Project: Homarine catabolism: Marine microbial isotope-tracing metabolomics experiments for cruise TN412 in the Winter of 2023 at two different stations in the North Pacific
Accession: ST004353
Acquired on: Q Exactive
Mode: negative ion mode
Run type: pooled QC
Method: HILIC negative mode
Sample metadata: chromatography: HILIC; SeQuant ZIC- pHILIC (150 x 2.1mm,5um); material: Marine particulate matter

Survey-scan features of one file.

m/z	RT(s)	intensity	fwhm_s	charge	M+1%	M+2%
88.003	5	2.2e5	4	-	-	-
99.008	5	1.3e5	5	-	-	-
112.015	5	9.8e4	3	-	-	-
109.941	5	2.2e5	4	-	-	-
63.991	5	1.2e5	6	-	-	-
184.968	5	1.1e5	6	-	-	-
115.003	5	1.0e5	6	-	-	-
310.878	8	2.1e5	24	-	-	-
114.935	8	1.9e5	23	-	-	-
448.791	8	1.2e5	19	-	-	-
262.878	8	8.4e4	21	-	-	-
350.871	8	8.0e4	16	-	-	-
238.859	8	7.4e4	22	-	-	-
276.854	9	2.2e5	19	-	-	-
342.826	9	2.1e5	18	-	-	-
198.905	9	2.0e5	22	-	-	-
358.800	9	8.1e4	16	-	-	-
140.939	9	6.5e4	9	-	-	-
61.027	9	5.6e4	5	-	-	-
101.980	9	5.3e4	58	-	-	-
162.947	9	4.5e4	27	-	-	-
320.844	9	4.4e4	22	-	-	-
292.828	9	4.4e4	16	-	-	-
144.975	10	1.7e5	38	-	-	-
154.915	10	1.5e5	12	-	-	-
61.998	10	1.0e5	7	-	-	-
398.793	10	7.7e4	12	-	-	-
344.824	10	7.4e4	4	-	-	-
278.852	10	5.2e4	12	-	-	-
200.903	10	4.3e4	4	-	-	-
304.870	11	6.1e4	26	-	-	-
161.944	11	4.7e4	12	-	-	-
183.905	12	4.2e4	7	-	-	-
222.885	13	1.4e5	19	-	-	-
382.819	13	1.4e5	20	-	-	-
336.328	13	9.7e4	18	-	-	-
464.764	13	7.8e4	22	-	-	-
570.729	14	3.9e4	8	-	-	-
504.757	14	3.5e4	5	-	-	-
91.021	15	2.0e5	50	-	-	-
